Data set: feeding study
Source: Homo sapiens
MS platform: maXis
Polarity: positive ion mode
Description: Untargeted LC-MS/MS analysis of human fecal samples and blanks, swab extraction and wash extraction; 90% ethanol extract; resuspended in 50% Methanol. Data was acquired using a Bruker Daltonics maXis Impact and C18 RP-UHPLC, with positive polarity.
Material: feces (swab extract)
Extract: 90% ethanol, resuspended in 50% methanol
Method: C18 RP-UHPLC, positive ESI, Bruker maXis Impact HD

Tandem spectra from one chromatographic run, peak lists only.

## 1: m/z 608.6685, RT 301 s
73.0248  122
80.0506  162
87.0399  138
89.0550  643
102.0621  344
124.0735  331
133.0783  1000
146.0851  144
155.0906  118
177.1025  364
180.0921  835
301.1375  146
303.1536  240
484.2179  120

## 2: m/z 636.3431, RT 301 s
73.0248  115
80.0504  130
87.0394  126
89.0551  648
102.0621  312
117.0843  54
124.0739  336
131.0630  59
133.0785  1000
134.0819  65
146.0856  154
155.0906  130
177.1025  396
221.1260  72

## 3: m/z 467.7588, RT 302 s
73.0248  392
80.0501  233
87.0395  182
89.0550  1000
90.0582  67
102.0621  381
124.0739  320
131.0622  45
133.0785  989
134.0813  63
146.0853  55
177.1025  307
327.2104  49
425.2767  45

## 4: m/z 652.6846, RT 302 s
73.0241  118
80.0496  118
87.0386  119
89.0541  636
102.0611  294
124.0726  296
131.0617  61
133.0772  1000
134.0806  64
144.0675  62
146.0843  139
155.0888  122
177.1004  396
221.1240  75

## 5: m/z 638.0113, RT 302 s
73.0240  103
80.0495  129
87.0388  111
89.0541  575
102.0610  314
124.0726  302
131.0617  63
133.0773  1000
134.0806  57
144.0674  52
146.0841  135
155.0886  125
177.1005  376
221.1239  61

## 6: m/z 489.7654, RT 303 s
73.0240  368
80.0496  224
87.0387  176
89.0541  996
90.0576  55
102.0611  395
115.0682  37
124.0727  279
131.0620  42
133.0773  1000
134.0800  69
146.0837  96
155.0894  48
177.1007  317

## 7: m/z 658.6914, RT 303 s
73.0241  66
80.0497  65
87.0387  108
89.0541  557
102.0611  210
124.0726  237
133.0774  1000
144.0676  170
146.0845  133
155.0889  111
166.0791  113
177.1006  467
188.0910  65
221.1241  126

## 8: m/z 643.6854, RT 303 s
87.0388  114
89.0541  613
102.0612  213
124.0728  248
133.0773  1000
144.0672  163
146.0840  134
155.0886  103
166.0783  128
177.1008  557
221.1233  111
273.2037  107
319.2060  548
320.2092  123

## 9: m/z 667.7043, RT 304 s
73.0252  130
80.0507  124
87.0399  146
89.0555  693
102.0626  319
124.0744  322
131.0636  59
133.0793  1000
134.0824  63
144.0697  63
146.0864  137
155.0912  121
177.1032  406
221.1275  77

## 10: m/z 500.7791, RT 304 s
73.0251  376
80.0508  214
87.0398  190
89.0555  967
102.0624  419
124.0745  308
131.0636  54
133.0791  1000
134.0825  67
146.0862  99
155.0912  60
177.1033  308
221.1270  50
261.0964  47

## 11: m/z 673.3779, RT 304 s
73.0248  69
80.0507  78
87.0395  121
89.0555  603
102.0622  217
124.0745  283
133.0793  1000
134.0829  64
144.0695  181
146.0862  155
155.0912  121
166.0816  128
177.1032  504
221.1274  141

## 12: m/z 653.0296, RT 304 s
73.0247  102
80.0511  109
87.0404  120
89.0555  591
102.0628  314
124.0746  286
131.0636  67
133.0792  1000
134.0821  53
146.0866  140
155.0913  109
166.0813  46
177.1032  386
221.1269  58

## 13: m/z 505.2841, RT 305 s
73.0252  280
80.0509  209
87.0398  197
89.0553  878
102.0628  348
124.0743  361
133.0793  1000
134.0827  62
144.0695  73
146.0863  130
177.1028  389
221.1276  79
393.1899  64
481.2357  72

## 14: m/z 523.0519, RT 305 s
73.0266  323
80.0524  193
87.0417  165
89.0572  915
90.0606  49
102.0646  379
124.0768  318
131.0661  61
133.0818  1000
134.0849  68
146.0891  105
155.0942  74
177.1066  347
221.1315  50

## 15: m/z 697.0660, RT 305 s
73.0266  95
80.0523  106
87.0418  115
89.0572  555
102.0646  286
124.0768  299
131.0660  69
133.0819  1000
134.0853  62
144.0725  77
146.0893  155
155.0941  143
177.1067  440
221.1314  101

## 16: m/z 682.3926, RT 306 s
73.0267  100
80.0523  109
87.0415  127
89.0572  583
102.0646  286
124.0768  310
131.0661  63
133.0818  1000
134.0855  53
144.0724  65
146.0889  159
155.0942  130
177.1068  400
221.1312  90

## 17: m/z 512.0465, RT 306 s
73.0265  354
80.0523  224
87.0416  192
89.0571  964
102.0645  386
111.0699  52
124.0768  345
131.0663  61
133.0819  1000
134.0858  76
146.0895  116
155.0955  53
177.1063  346
221.1315  40

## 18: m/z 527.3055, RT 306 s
73.0266  248
80.0524  155
87.0418  161
89.0571  807
102.0644  363
124.0769  329
133.0818  1000
134.0854  63
144.0726  78
146.0894  137
177.1069  396
221.1320  88
393.1962  59
481.2477  65

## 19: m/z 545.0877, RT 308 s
73.0296  318
80.0556  224
87.0453  182
89.0610  868
102.0688  412
117.0921  49
124.0820  323
131.0714  50
133.0873  1000
134.0903  63
146.0954  114
155.1004  76
177.1139  318
221.1405  55

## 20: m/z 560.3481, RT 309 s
73.0295  195
80.0556  154
87.0452  139
89.0609  742
102.0688  336
124.0819  337
133.0873  1000
134.0908  62
144.0784  88
146.0952  153
155.1007  97
177.1140  411
221.1404  77
437.2395  54

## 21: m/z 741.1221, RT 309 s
73.0295  76
80.0558  94
87.0454  127
89.0609  537
102.0688  245
124.0818  291
131.0715  73
133.0873  1000
134.0906  67
144.0785  75
146.0954  154
155.1008  147
177.1140  479
221.1410  93

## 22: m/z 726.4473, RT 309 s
73.0293  72
80.0559  99
87.0454  121
89.0607  538
102.0688  293
117.0924  78
124.0819  337
133.0874  1000
144.0786  67
146.0952  149
155.0999  126
166.0915  57
177.1141  431
221.1407  108

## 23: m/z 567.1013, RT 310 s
73.0295  266
80.0557  202
87.0454  170
89.0609  859
102.0687  417
111.0738  46
124.0820  366
131.0716  55
133.0874  1000
134.0907  60
146.0954  130
155.1007  80
177.1140  352
221.1408  54

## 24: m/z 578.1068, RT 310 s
73.0296  207
80.0557  174
87.0454  151
89.0609  748
102.0688  380
117.0923  47
124.0820  344
131.0715  55
133.0873  1000
134.0910  66
146.0953  143
155.1008  99
177.1141  372
221.1410  61

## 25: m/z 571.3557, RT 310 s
73.0296  186
80.0557  161
87.0454  154
89.0610  735
102.0687  357
124.0820  339
133.0874  1000
134.0907  70
144.0785  82
146.0956  146
155.1005  96
168.1090  46
177.1142  437
221.1402  97

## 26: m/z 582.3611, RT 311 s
73.0296  167
80.0557  148
87.0454  130
89.0609  747
102.0688  324
124.0821  338
131.0717  65
133.0875  1000
134.0908  62
144.0785  95
146.0953  156
155.1009  92
177.1142  442
221.1406  93

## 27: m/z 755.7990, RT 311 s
73.0295  76
80.0557  94
87.0458  145
89.0609  511
102.0690  252
124.0822  302
131.0722  73
133.0873  1000
144.0784  80
146.0956  168
155.1009  155
175.0971  65
177.1142  455
221.1404  100

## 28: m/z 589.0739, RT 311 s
73.0246  229
80.0503  187
87.0394  179
89.0548  815
102.0618  395
117.0843  43
124.0735  366
131.0626  61
133.0782  1000
134.0813  65
146.0853  131
155.0899  92
177.1018  360
221.1254  57

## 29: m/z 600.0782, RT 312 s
73.0246  179
80.0502  160
87.0393  145
89.0548  674
102.0617  367
117.0842  48
124.0734  355
131.0626  60
133.0782  1000
134.0816  65
146.0851  155
155.0899  113
177.1018  379
221.1251  63

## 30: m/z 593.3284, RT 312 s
73.0245  157
80.0500  138
87.0391  135
89.0547  695
102.0617  332
124.0735  334
131.0623  65
133.0782  1000
134.0816  60
144.0684  85
146.0850  143
155.0897  93
177.1018  414
221.1251  83

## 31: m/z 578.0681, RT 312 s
73.0244  233
80.0501  174
87.0390  152
89.0549  808
102.0618  419
111.0668  56
124.0736  347
131.0626  54
133.0783  1000
134.0813  63
146.0852  165
155.0898  107
177.1019  336
221.1250  63

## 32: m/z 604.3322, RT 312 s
73.0246  151
80.0502  141
87.0393  134
89.0547  661
102.0617  327
124.0735  329
131.0625  63
133.0782  1000
134.0816  68
144.0685  82
146.0854  168
155.0901  106
177.1020  428
221.1254  91

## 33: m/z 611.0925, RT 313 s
73.0255  202
80.0512  163
87.0404  159
89.0558  720
102.0630  379
117.0854  49
124.0749  377
131.0643  59
133.0797  1000
134.0831  64
146.0870  140
155.0918  103
177.1038  369
221.1280  59

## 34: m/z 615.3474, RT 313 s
73.0255  150
80.0509  133
87.0403  134
89.0558  674
102.0630  347
124.0749  346
131.0643  59
133.0797  1000
134.0829  69
144.0701  76
146.0869  175
155.0917  114
177.1038  438
221.1281  89

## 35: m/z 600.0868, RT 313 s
73.0255  191
80.0509  191
87.0403  146
89.0558  712
102.0628  431
117.0852  51
124.0748  354
131.0638  60
133.0796  1000
134.0830  58
146.0868  161
155.0917  95
177.1038  358
221.1279  54

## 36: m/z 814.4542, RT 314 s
73.0253  67
80.0510  74
87.0404  125
89.0557  505
102.0628  215
117.0856  62
124.0748  284
131.0646  69
133.0797  1000
146.0868  168
155.0918  146
168.0992  70
177.1038  473
221.1281  129

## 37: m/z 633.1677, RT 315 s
73.0326  180
80.0590  151
87.0489  159
89.0646  682
102.0731  363
117.0973  52
124.0872  365
131.0772  60
133.0928  1000
134.0963  66
146.1014  166
155.1072  117
177.1213  377
221.1499  62

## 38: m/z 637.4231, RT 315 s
73.0325  150
80.0589  121
87.0489  125
89.0646  688
102.0729  336
124.0871  325
131.0769  64
133.0929  1000
134.0961  68
144.0846  78
146.1015  188
155.1072  111
177.1212  422
221.1499  99

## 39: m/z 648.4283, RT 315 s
73.0326  131
80.0590  131
87.0490  138
89.0646  651
102.0730  329
124.0871  355
131.0770  68
133.0929  1000
134.0964  72
144.0846  87
146.1014  189
155.1071  118
177.1214  474
221.1498  106

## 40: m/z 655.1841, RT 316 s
73.0328  171
80.0592  150
87.0492  156
89.0649  679
102.0734  362
117.0974  57
124.0875  397
131.0773  65
133.0933  1000
134.0966  65
146.1017  169
155.1078  122
177.1218  382
221.1505  65

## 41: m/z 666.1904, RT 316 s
73.0329  142
80.0593  132
87.0491  140
89.0648  610
102.0734  352
117.0975  54
124.0875  378
131.0774  62
133.0933  1000
134.0968  66
146.1018  172
155.1076  134
177.1219  401
221.1505  71

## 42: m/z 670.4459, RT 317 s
73.0327  133
80.0592  124
87.0491  150
89.0649  631
102.0733  322
124.0876  350
131.0773  71
133.0932  1000
134.0965  71
144.0846  75
146.1019  177
155.1077  110
177.1219  460
221.1507  105

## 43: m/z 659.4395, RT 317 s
73.0328  131
80.0593  125
87.0491  137
89.0648  659
102.0733  346
124.0874  332
133.0932  1000
134.0965  63
144.0847  61
146.1019  165
155.1076  111
168.1164  64
177.1218  437
221.1499  81

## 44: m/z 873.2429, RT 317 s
80.0592  81
87.0493  121
89.0647  491
102.0734  219
117.0973  75
124.0875  290
131.0775  81
133.0932  1000
134.0968  70
146.1017  170
155.1075  163
175.1054  80
177.1219  493
221.1508  133

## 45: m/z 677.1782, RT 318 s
73.0306  152
80.0568  142
87.0464  152
89.0622  619
102.0702  379
117.0939  55
124.0838  376
131.0736  70
133.0893  1000
134.0926  60
146.0973  183
155.1029  117
177.1166  377
221.1436  62

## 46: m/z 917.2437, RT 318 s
87.0464  128
89.0622  458
102.0703  191
117.0941  82
124.0839  262
131.0736  86
133.0892  1000
146.0974  175
155.1030  142
168.1113  80
175.1005  80
177.1167  492
199.1300  72
221.1438  128

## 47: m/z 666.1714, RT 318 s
73.0306  143
80.0569  156
87.0465  136
89.0622  646
102.0702  396
117.0938  58
124.0839  365
131.0740  63
133.0893  1000
134.0924  68
146.0976  154
155.1027  113
177.1167  369
221.1432  64

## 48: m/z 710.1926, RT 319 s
73.0300  138
80.0562  133
87.0457  152
89.0614  639
102.0694  344
117.0930  61
124.0828  376
131.0725  69
133.0882  1000
134.0916  68
146.0962  186
155.1016  130
177.1151  398
221.1420  69

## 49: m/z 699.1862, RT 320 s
73.0301  130
80.0562  144
87.0458  146
89.0615  613
102.0694  367
117.0928  54
124.0828  385
131.0723  71
133.0881  1000
134.0912  66
146.0961  189
155.1016  134
177.1150  414
221.1419  67

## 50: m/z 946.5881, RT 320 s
87.0458  127
89.0615  459
102.0694  198
117.0933  79
124.0827  270
131.0725  98
133.0882  1000
146.0962  168
155.1018  151
168.1094  78
175.0994  84
177.1151  500
199.1282  75
221.1420  136

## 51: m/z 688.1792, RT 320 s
73.0303  129
80.0562  139
87.0457  162
89.0614  705
102.0696  364
117.0932  54
124.0826  381
131.0723  74
133.0881  1000
134.0915  54
146.0960  187
155.1014  135
177.1152  378
221.1420  70

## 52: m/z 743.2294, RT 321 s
73.0317  116
80.0580  116
87.0478  150
89.0635  568
102.0717  331
117.0956  66
124.0855  368
131.0755  71
133.0912  1000
134.0946  69
146.0995  199
155.1051  143
177.1191  417
221.1469  78

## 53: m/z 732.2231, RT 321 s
73.0316  122
80.0578  128
87.0478  143
89.0634  585
102.0717  344
117.0957  68
124.0856  370
131.0753  73
133.0911  1000
146.0996  197
155.1050  148
168.1134  65
177.1191  412
221.1469  79

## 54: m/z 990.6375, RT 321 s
87.0477  136
89.0634  472
102.0718  177
117.0957  84
124.0856  246
131.0754  97
133.0912  1000
146.0995  189
155.1052  147
168.1134  94
175.1034  90
177.1192  540
199.1330  72
221.1470  153

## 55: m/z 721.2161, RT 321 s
73.0316  107
80.0580  123
87.0477  137
89.0635  584
102.0717  345
117.0954  51
124.0855  378
131.0757  61
133.0912  1000
134.0947  64
146.0994  189
155.1051  145
177.1191  385
221.1472  66

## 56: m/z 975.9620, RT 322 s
87.0477  145
89.0635  489
102.0717  190
117.0958  82
124.0858  278
131.0755  101
133.0912  1000
146.0995  193
155.1053  146
168.1139  93
175.1033  100
177.1191  548
199.1330  92
221.1470  143

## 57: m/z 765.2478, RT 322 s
73.0321  103
80.0583  112
87.0482  149
89.0639  562
102.0722  325
117.0963  68
124.0862  374
131.0761  75
133.0919  1000
146.1003  203
155.1060  151
168.1143  67
177.1200  417
221.1482  84

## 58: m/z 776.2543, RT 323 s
73.0321  93
80.0584  106
87.0483  141
89.0639  537
102.0723  305
117.0963  72
124.0862  363
131.0762  75
133.0918  1000
146.1003  208
155.1060  146
168.1144  73
177.1200  446
221.1482  91

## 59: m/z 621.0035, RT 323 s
73.0321  197
80.0584  174
87.0482  157
89.0640  691
102.0723  410
117.0963  58
124.0862  416
131.0760  60
133.0919  1000
134.0952  58
146.1002  168
155.1059  114
177.1200  363
221.1484  52

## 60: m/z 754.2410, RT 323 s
73.0321  106
80.0582  121
87.0484  138
89.0640  582
102.0723  336
117.0962  70
124.0862  383
131.0762  72
133.0918  1000
134.0953  61
146.1002  203
155.1059  151
177.1199  414
221.1479  81

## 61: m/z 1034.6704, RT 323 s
87.0483  139
89.0639  455
102.0722  153
117.0964  84
124.0863  233
131.0762  102
133.0918  1000
146.1003  173
155.1059  135
168.1145  80
175.1042  101
177.1200  518
199.1342  74
221.1483  147

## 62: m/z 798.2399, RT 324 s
73.0295  98
80.0556  104
87.0451  148
89.0607  560
102.0686  301
117.0922  71
124.0818  363
131.0714  82
133.0871  1000
146.0951  211
155.1005  148
168.1084  70
177.1137  441
221.1402  93

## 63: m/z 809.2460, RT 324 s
73.0295  83
80.0555  93
87.0451  142
89.0607  524
102.0686  293
117.0920  73
124.0817  354
131.0714  76
133.0871  1000
146.0951  216
155.1004  149
168.1083  73
177.1137  446
221.1404  100

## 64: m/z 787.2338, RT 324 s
73.0295  98
80.0555  111
87.0450  149
89.0607  557
102.0687  336
117.0920  74
124.0818  387
131.0709  79
133.0871  1000
146.0950  221
155.1002  154
168.1081  76
177.1137  456
221.1399  95

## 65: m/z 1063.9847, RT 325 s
87.0452  134
89.0607  443
102.0686  151
117.0921  83
124.0817  216
131.0713  99
133.0869  1000
146.0949  178
155.1003  129
168.1080  88
175.0977  102
177.1136  514
199.1269  73
221.1401  160

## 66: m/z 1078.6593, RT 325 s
87.0450  145
89.0607  457
102.0685  151
117.0920  92
124.0817  207
131.0714  111
133.0870  1000
146.0950  179
155.1004  132
168.1083  87
175.0979  109
177.1137  542
199.1269  69
221.1401  162

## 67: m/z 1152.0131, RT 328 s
87.0431  130
89.0587  458
102.0663  113
113.0583  71
117.0895  91
124.0790  177
131.0684  109
133.0841  1000
146.0918  151
155.0970  104
168.1048  87
175.0941  120
177.1097  545
221.1355  169

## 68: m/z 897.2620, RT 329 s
80.0522  78
87.0415  145
89.0570  499
102.0643  260
117.0871  82
124.0765  327
131.0659  87
133.0815  1000
146.0888  221
155.0940  151
168.1012  88
175.0905  81
177.1062  490
221.1311  121

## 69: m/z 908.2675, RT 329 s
80.0520  73
87.0414  134
89.0570  474
102.0643  239
117.0871  83
124.0765  317
131.0659  89
133.0815  1000
146.0890  222
155.0939  154
168.1013  97
175.0906  80
177.1062  501
221.1311  124

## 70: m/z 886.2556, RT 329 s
80.0520  77
87.0414  153
89.0570  475
102.0643  254
117.0873  80
124.0765  340
131.0659  93
133.0815  1000
146.0888  233
155.0939  160
168.1012  88
175.0905  81
177.1061  484
221.1312  118

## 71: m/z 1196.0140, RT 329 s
87.0414  135
89.0570  447
102.0643  106
117.0872  95
124.0765  160
131.0657  108
133.0815  1000
146.0887  140
155.0937  89
168.1015  79
175.0906  121
177.1062  540
221.1311  165
265.1560  75

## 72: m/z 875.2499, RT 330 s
80.0520  93
87.0412  139
89.0570  509
102.0643  280
117.0874  79
124.0764  353
131.0659  102
133.0815  1000
146.0889  255
155.0938  154
168.1011  94
175.0905  78
177.1061  498
221.1309  126

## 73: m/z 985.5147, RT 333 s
87.0373  141
89.0528  467
102.0594  194
117.0815  85
124.0706  276
131.0597  97
133.0751  1000
146.0820  205
155.0865  136
168.0933  102
175.0824  89
177.0977  529
199.1093  70
221.1202  154

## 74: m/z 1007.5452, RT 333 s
87.0387  150
89.0543  504
102.0612  186
117.0834  93
124.0729  258
131.0619  95
133.0774  1000
134.0807  66
146.0847  198
155.0892  122
168.0962  91
175.0855  94
177.1009  506
221.1245  140

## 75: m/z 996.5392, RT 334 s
87.0389  138
89.0543  489
102.0613  195
117.0837  92
124.0728  277
131.0618  99
133.0775  1000
146.0847  230
155.0891  136
168.0962  103
175.0852  98
177.1008  517
199.1126  73
221.1242  144

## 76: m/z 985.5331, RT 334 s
87.0388  131
89.0544  475
102.0612  202
117.0836  96
124.0727  276
131.0620  87
133.0776  1000
146.0843  213
155.0896  138
168.0962  98
175.0853  91
177.1012  531
199.1129  74
221.1242  142

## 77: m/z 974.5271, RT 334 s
80.0498  61
87.0390  141
89.0543  458
102.0612  178
117.0834  94
124.0733  271
131.0616  93
133.0776  1000
146.0843  204
155.0885  119
168.0963  106
175.0848  91
177.1010  501
221.1238  146

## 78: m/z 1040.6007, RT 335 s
87.0420  128
89.0575  505
102.0650  167
117.0880  89
124.0774  219
131.0666  94
133.0823  1000
146.0900  192
155.0951  121
166.0858  88
168.1027  92
175.0918  100
177.1074  566
221.1324  170

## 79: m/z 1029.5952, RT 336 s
87.0420  120
89.0576  490
102.0651  159
117.0879  85
124.0775  212
131.0666  93
133.0824  1000
146.0899  176
155.0948  98
166.0854  79
168.1026  98
175.0916  112
177.1075  541
221.1322  162

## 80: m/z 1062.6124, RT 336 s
87.0420  113
89.0576  468
102.0649  143
117.0879  93
124.0774  201
131.0667  103
133.0825  1000
144.0734  97
146.0901  150
155.0952  120
166.0859  88
175.0917  102
177.1074  545
221.1326  173

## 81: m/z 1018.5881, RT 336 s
87.0420  117
89.0577  544
102.0650  152
117.0885  103
124.0773  252
131.0675  98
133.0825  1000
146.0901  174
155.0956  103
166.0855  83
168.1024  97
175.0918  115
177.1072  506
221.1329  159

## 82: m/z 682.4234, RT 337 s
73.0298  209
80.0559  176
87.0456  232
89.0612  713
102.0691  424
117.0923  63
124.0824  384
131.0717  55
133.0877  1000
146.0956  204
155.1012  105
168.1089  56
177.1145  413
221.1413  71

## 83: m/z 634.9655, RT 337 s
73.0298  230
80.0558  197
87.0455  185
89.0611  738
102.0690  442
117.0927  62
124.0823  433
131.0720  66
133.0877  1000
134.0912  64
146.0958  217
155.1012  121
177.1144  435
221.1412  79

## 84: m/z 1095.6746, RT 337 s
87.0457  147
89.0609  499
102.0689  115
117.0929  96
124.0823  143
131.0721  127
133.0877  1000
144.0786  153
146.0956  140
155.1004  118
166.0925  190
177.1143  564
188.1057  132
221.1415  163

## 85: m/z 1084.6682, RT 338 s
87.0459  89
89.0609  454
102.0689  108
117.0927  97
124.0817  182
131.0722  105
133.0878  1000
144.0790  138
146.0948  142
155.1015  90
166.0928  178
177.1146  532
188.1064  123
221.1404  156

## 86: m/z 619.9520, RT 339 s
73.0294  200
80.0557  177
87.0453  280
89.0608  691
102.0687  414
124.0818  452
133.0870  1000
134.0905  74
146.0951  214
155.1004  99
177.1136  452
221.1403  75
477.9932  71
540.0115  198

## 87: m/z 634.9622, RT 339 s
73.0294  200
80.0555  165
87.0451  260
89.0609  651
102.0686  431
124.0817  382
133.0871  1000
144.0783  83
146.0949  207
155.1008  92
166.0910  73
177.1136  422
221.1404  93
371.2616  71

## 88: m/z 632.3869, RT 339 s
73.0294  202
80.0557  180
87.0451  321
89.0608  701
102.0686  425
124.0818  396
131.0713  84
133.0871  1000
144.0780  95
146.0952  219
155.1004  93
166.0916  74
177.1140  433
221.1396  100

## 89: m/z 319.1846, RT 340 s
119.0827  55
121.0992  72
137.0926  103
149.0937  143
165.0882  1000
166.0919  97
175.1082  138
177.0893  136
189.0873  117
189.1250  54
191.1022  73
203.1033  390
204.1065  65
283.1634  92

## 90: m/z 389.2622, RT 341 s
105.0682  91
119.0837  130
133.0991  143
145.0990  150
147.1143  132
159.1139  170
161.1295  133
199.1447  107
207.1339  77
213.1604  352
247.1660  78
337.2470  115
355.2574  1000
356.2612  149

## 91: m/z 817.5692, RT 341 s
159.1145  11
213.1605  16
245.1500  31
247.1656  11
319.2375  22
337.2477  57
338.2509  15
355.2580  1000
356.2611  341
357.2642  40
373.2680  652
374.2712  193
375.2742  24
391.2777  21
